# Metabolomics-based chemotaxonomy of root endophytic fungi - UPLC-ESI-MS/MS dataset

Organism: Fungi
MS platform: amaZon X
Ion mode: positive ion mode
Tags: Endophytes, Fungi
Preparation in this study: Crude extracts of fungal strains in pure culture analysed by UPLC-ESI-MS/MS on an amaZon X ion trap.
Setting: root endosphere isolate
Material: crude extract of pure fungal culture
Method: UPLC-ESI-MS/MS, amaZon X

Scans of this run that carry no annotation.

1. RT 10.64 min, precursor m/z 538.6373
mz,intensity
244.0186,3
317.2266,33
318.2427,8
329.3139,7
330.2470,3
373.2226,11
390.2103,3
391.2448,100
392.2408,29
393.2836,2
408.3032,2
482.2943,26
483.3382,10
493.4162,4
511.2832,4
520.2936,27
521.2595,5
522.3204,3

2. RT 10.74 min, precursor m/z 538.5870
mz,intensity
188.0164,7
244.0563,8
317.2236,28
318.2371,7
319.2296,13
329.2381,7
331.3007,4
371.2059,24
373.2426,8
374.2525,7
391.2484,100
392.2214,28
393.2361,15
447.8369,4
451.1588,4
474.0106,6
476.1519,4
477.3235,5
478.3297,4
482.2650,24
483.2081,3
492.2419,8
493.2566,4
494.2860,4
519.2333,12
520.3245,37
521.2938,17
522.3652,20

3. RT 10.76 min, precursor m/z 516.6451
mz,intensity
166.1352,2
318.0909,6
319.1656,3
349.1987,8
454.1388,2
454.3863,4
470.2751,5
471.2347,3
472.3717,9
473.3029,2
482.3085,3
497.2807,8
497.4648,4
498.2858,73
499.3271,25
500.3097,100

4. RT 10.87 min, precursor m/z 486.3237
mz,intensity
170.2193,7
184.2007,9
197.0669,7
198.1998,14
216.1429,36
230.1431,100
231.1147,18
243.1231,10
315.1609,13
328.2543,8
359.1368,11
369.2723,7
372.3795,10
384.2486,8
399.1912,7
405.3063,7
425.3540,7
426.2140,10
441.2937,21
449.2574,11
451.3325,9
466.4139,26
466.9661,7
467.3277,26
468.3683,66
469.2537,30
470.3251,10
484.3980,10

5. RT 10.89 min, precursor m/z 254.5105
mz,intensity
109.1480,7
111.1348,4
114.1155,4
121.1503,5
128.1120,4
135.1577,19
137.1209,7
139.1110,3
142.0924,2
149.1560,21
153.0958,5
156.0963,2
163.1533,12
167.1375,4
170.1573,3
177.1392,3
184.2212,3
195.1765,3
198.1369,4
219.2210,100
220.2326,12
237.1981,81
238.2082,12

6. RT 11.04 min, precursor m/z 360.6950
mz,intensity
268.3286,100
269.2971,13

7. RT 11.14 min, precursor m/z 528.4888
mz,intensity
172.1791,2
255.1274,6
272.2023,5
273.1448,16
385.1639,2
386.2823,3
398.3503,4
399.3260,3
403.2365,2
430.1292,4
458.0733,5
465.2653,3
481.1098,3
482.3526,7
483.2773,3
483.4374,2
486.6550,2
495.1534,4
496.3375,2
498.0809,2
500.5596,3
501.4586,4
506.4474,3
509.3622,8
510.3390,100
511.3194,57
512.3065,11

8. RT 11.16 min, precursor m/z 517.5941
mz,intensity
259.1270,4
299.0585,4
318.2237,6
319.1917,6
341.2718,4
349.1834,4
361.8210,4
365.0078,4
366.1645,4
388.2177,4
393.2686,4
395.1904,4
413.0613,7
426.6896,5
429.1700,4
454.8540,4
457.2933,6
459.2305,7
470.5488,4
471.2452,9
475.1784,6
483.2669,5
491.1632,4
496.9911,6
498.2867,100
499.3118,58
500.3512,37
501.2129,6

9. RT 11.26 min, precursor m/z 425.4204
mz,intensity
170.0582,5
184.0901,6
243.1411,6
253.1419,7
255.2014,9
265.1147,5
267.0969,9
281.1865,10
283.1359,12
301.2275,8
323.2390,9
325.1848,11
337.1932,7
341.1729,11
355.1709,8
362.2478,6
365.1916,73
366.1938,16
378.3085,7
379.2869,7
380.3292,6
383.2174,6
389.2625,17
397.2621,7
406.2312,26
407.2455,100
408.2509,51
409.2325,7

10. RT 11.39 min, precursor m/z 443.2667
mz,intensity
143.1277,7
186.0807,8
205.0654,9
249.2376,13
261.0454,7
267.3040,9
276.1388,8
283.2276,10
285.1061,7
289.1736,7
311.2410,20
315.2729,11
317.1588,8
367.1304,8
368.1977,8
396.3028,10
397.2162,11
405.2431,12
407.2978,20
408.3190,12
413.2172,11
415.2549,10
423.2948,87
424.2852,68
425.3165,100
426.2566,44
427.2671,7
441.4199,13

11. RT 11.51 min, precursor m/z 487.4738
mz,intensity
201.1728,8
224.2092,8
305.1066,100
306.0881,31
311.2969,10
318.3099,43
319.2775,11
340.2120,10
355.1859,11
375.2052,11
377.2277,22
395.2395,10
409.3988,9
411.4199,9
415.2463,8
427.3484,9
429.1505,9
441.3346,8
442.2194,22
443.3532,27
451.5248,13
467.2620,14
468.2835,100
469.2159,37
469.3496,10
469.9634,11
470.3000,51
471.3423,29

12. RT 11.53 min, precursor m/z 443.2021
mz,intensity
185.0334,5
243.0727,6
261.1355,31
299.1329,20
315.1561,7
316.1627,11
327.2668,13
328.2762,7
335.3064,8
339.2370,6
341.1543,5
351.1107,5
353.1973,5
378.2982,7
379.3129,8
389.2776,5
395.2712,5
396.2595,7
397.2421,8
398.1710,7
405.2447,23
407.2853,16
408.2154,7
409.2350,13
423.2774,100
424.3098,59
425.2909,56
426.2733,27

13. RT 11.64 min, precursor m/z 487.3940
mz,intensity
188.0712,11
210.0867,9
305.1848,32
327.2763,11
375.1983,32
377.2503,22
391.3688,15
399.2079,11
409.3228,12
423.2639,16
425.2034,11
426.3778,13
427.1043,15
441.2779,11
442.3778,15
443.1278,13
443.3653,12
444.1787,15
451.3788,20
452.3893,14
465.1934,10
467.2631,10
468.2861,48
469.2495,29
469.4228,22
470.3400,100
471.2669,34
485.4601,24

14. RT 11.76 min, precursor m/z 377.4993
mz,intensity
157.1134,16
159.1368,27
171.1284,25
183.1012,10
185.1674,9
195.1051,12
197.1133,17
199.1332,6
209.1626,7
211.1587,9
213.2388,6
223.1448,7
225.1682,7
227.2070,4
237.1761,9
250.2212,5
251.1677,40
252.1403,11
253.2144,27
279.2066,7
283.2360,15
293.1928,100
294.1658,17
297.2324,6
307.1953,17
321.2548,5
335.2020,5
348.3382,4

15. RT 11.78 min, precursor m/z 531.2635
mz,intensity
272.1959,100
273.1503,61
307.8969,25
318.2333,39
347.1517,37
349.1158,66
353.1159,25
419.1780,31
460.1187,25
469.8240,28
484.1529,61
485.0828,34
486.1193,25
489.1669,35
490.1530,35
493.4052,30
496.3078,29
509.3111,31
511.4919,54
512.0691,28
512.3634,73
513.2670,81
513.9171,39
514.3164,59
515.2258,47
518.1810,37
522.8344,34
529.3760,89

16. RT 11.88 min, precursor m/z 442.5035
mz,intensity
164.1386,3
186.2055,100
187.2239,13
217.1833,3
271.1714,5
282.2793,12
283.3121,2
299.1437,6
300.2624,34
301.2273,11
335.1519,2
353.1750,5
354.1937,3
395.3339,2
405.1976,8
406.3118,6
413.1731,2
422.2563,4
423.2617,30
424.3464,17
425.3682,10

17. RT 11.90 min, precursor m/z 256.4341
mz,intensity
100.0716,6
102.1088,100
117.1073,7
121.0542,11
130.0105,11
131.0839,8
135.1241,11
139.0837,5
142.1781,8
145.0836,10
149.1355,10
155.0218,6
158.2080,6
159.0939,15
161.1077,4
167.1869,18
168.1157,4
173.0574,7
181.1781,8
186.1832,28
193.0644,19
219.1566,27
233.8656,8
237.1855,41
238.1839,5
239.0603,4
239.2363,5
241.8869,8

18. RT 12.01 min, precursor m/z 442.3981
mz,intensity
161.1779,6
173.1138,7
186.1757,100
187.1684,19
265.2609,7
271.1304,10
285.2428,9
299.1391,24
300.2052,26
301.1141,6
313.1130,8
317.1954,15
328.2992,8
353.3503,6
380.3019,7
395.3076,10
396.3043,14
397.0872,6
397.3227,9
405.2117,12
407.2538,28
412.3992,7
413.2950,10
422.3342,12
423.2739,90
424.3066,96
425.2419,75
426.3612,10

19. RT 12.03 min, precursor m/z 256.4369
mz,intensity
100.1329,30
131.1450,25
145.0341,24
158.1320,62
159.1420,50
169.0845,16
186.2093,32
187.0803,39
192.9770,32
197.1184,65
199.1040,37
199.9906,23
201.1435,21
213.9281,41
219.1936,61
232.9611,22
233.7890,26
237.2089,100
238.2379,81
239.2990,25
241.8032,16
250.9906,23

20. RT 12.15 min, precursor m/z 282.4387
mz,intensity
109.1495,4
111.1124,8
114.0895,3
121.1389,6
123.1550,4
125.1329,2
128.1617,4
137.1144,4
139.1411,3
142.1324,3
149.1247,13
151.1594,8
156.1498,7
163.2068,15
164.9028,3
177.1974,17
184.1692,3
191.1449,8
193.0703,2
198.0785,4
209.2553,2
226.1712,5
240.1379,3
247.1972,99
248.2418,16
264.1123,3
265.2195,100
266.2484,11

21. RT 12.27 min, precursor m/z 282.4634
mz,intensity
109.1461,10
121.1146,9
123.1513,11
125.1273,3
149.1163,12
151.1408,3
156.0581,3
163.1747,20
165.0343,5
167.1805,5
170.9502,3
177.0951,5
181.0562,4
184.1665,4
191.1918,10
209.1285,4
212.2038,5
213.1932,3
219.2205,3
240.2281,3
245.2046,5
246.1519,3
247.2197,89
248.1805,5
263.1723,19
264.2675,8
265.2674,100
266.2543,4

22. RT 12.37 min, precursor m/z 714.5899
mz,intensity
334.1068,8
367.1954,5
406.2614,4
440.1765,4
515.4608,4
542.3030,5
543.2727,5
557.3265,4
571.2905,5
574.3224,10
639.4472,4
640.3677,41
641.4017,21
651.3009,5
666.3668,10
667.2374,6
677.3520,8
694.1531,7
694.5432,15
695.0938,7
695.3433,15
695.5276,8
696.3782,100
696.7417,16
697.2197,42
697.5444,11
706.3347,4
712.5190,13

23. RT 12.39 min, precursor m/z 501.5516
mz,intensity
297.1780,40
318.2419,22
331.3021,22
335.1158,25
337.1835,33
339.1158,31
342.2101,21
355.2906,24
373.2241,79
396.2093,27
402.1672,28
436.0128,61
438.0981,22
440.1765,88
441.0809,25
441.2958,38
442.2035,36
454.3068,41
455.3389,24
457.2130,29
458.3221,26
459.1772,25
462.0230,34
478.4294,31
479.4035,63
482.2726,100
483.4206,79
484.3001,67

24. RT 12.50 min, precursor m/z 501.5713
mz,intensity
234.1409,10
283.2970,16
297.0273,10
305.0620,15
316.1368,10
360.2884,12
372.6826,13
402.2644,11
413.1857,19
425.2851,10
436.9324,13
439.5209,13
454.0751,13
454.3884,17
455.3163,23
455.8758,10
456.3823,23
457.4133,23
461.0961,10
465.3197,15
466.4134,11
480.6736,13
482.2783,100
482.5009,15
483.3184,62
484.3544,39
484.7093,10
485.2460,38

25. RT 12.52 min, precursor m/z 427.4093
mz,intensity
229.0942,10
243.0677,8
244.1497,7
257.1324,12
267.1257,15
275.1978,7
285.1513,54
293.2242,7
301.1330,8
303.1444,17
307.1998,10
311.1765,11
321.1782,15
327.2205,9
329.2305,8
339.2033,15
353.2879,8
357.1490,8
363.3302,7
381.2852,26
382.2839,12
391.2536,17
399.3197,7
408.2509,17
409.2491,100
410.2218,25
410.4306,8
411.2602,8

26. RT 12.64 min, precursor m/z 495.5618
mz,intensity
197.0618,11
198.0116,4
240.1097,5
254.1491,5
283.1483,15
290.9964,4
325.1777,5
349.1824,4
351.2411,4
369.2118,100
370.2685,28
371.2367,8
397.2359,4
433.3185,9
439.2403,4
450.2636,6
451.4761,6
452.3757,6
455.1134,4
467.2976,4
471.8103,4
472.5157,4
474.7525,4
476.3058,8
477.2684,19
478.2366,8
479.1661,12
479.4010,7

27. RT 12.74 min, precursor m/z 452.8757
mz,intensity
172.2004,5
184.2273,5
310.3691,15
312.3807,100
325.1397,2
409.2431,2
412.2992,2
413.2013,5
433.2535,3
434.4145,3
435.2464,6
436.4491,2

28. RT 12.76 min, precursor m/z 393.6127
mz,intensity
177.1387,7
203.1613,7
215.1800,8
217.1618,8
227.1263,17
239.1045,9
241.1882,8
249.1284,18
251.1336,9
255.1951,11
267.1553,47
268.1890,25
269.1887,14
281.1713,18
283.1919,11
291.2314,11
295.1475,7
305.2793,6
309.2311,24
311.2048,7
323.2022,17
324.1688,6
335.2286,10
337.3077,6
365.2726,17
375.2759,100
376.2719,21
377.2647,25

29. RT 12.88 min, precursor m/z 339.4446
mz,intensity
125.1340,4
139.1404,4
149.1964,5
153.0848,4
157.1230,7
167.1510,6
171.0899,7
181.2060,7
185.0990,6
191.1421,4
195.0749,4
199.1398,8
209.0142,3
213.1565,10
223.2088,4
224.1955,3
227.0280,4
227.2262,4
237.1745,5
241.2218,8
251.2104,3
255.2275,17
269.1884,11
283.0824,4
303.3373,36
304.2751,7
321.3113,100
322.2929,12

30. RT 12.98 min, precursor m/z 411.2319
mz,intensity
125.1289,2
171.0616,5
173.1336,11
175.0753,8
191.0848,19
201.1192,3
213.1179,5
215.1559,7
231.1991,5
267.1492,5
268.1182,3
301.3042,2
391.2968,2
393.3004,100
394.3126,29
395.3408,2
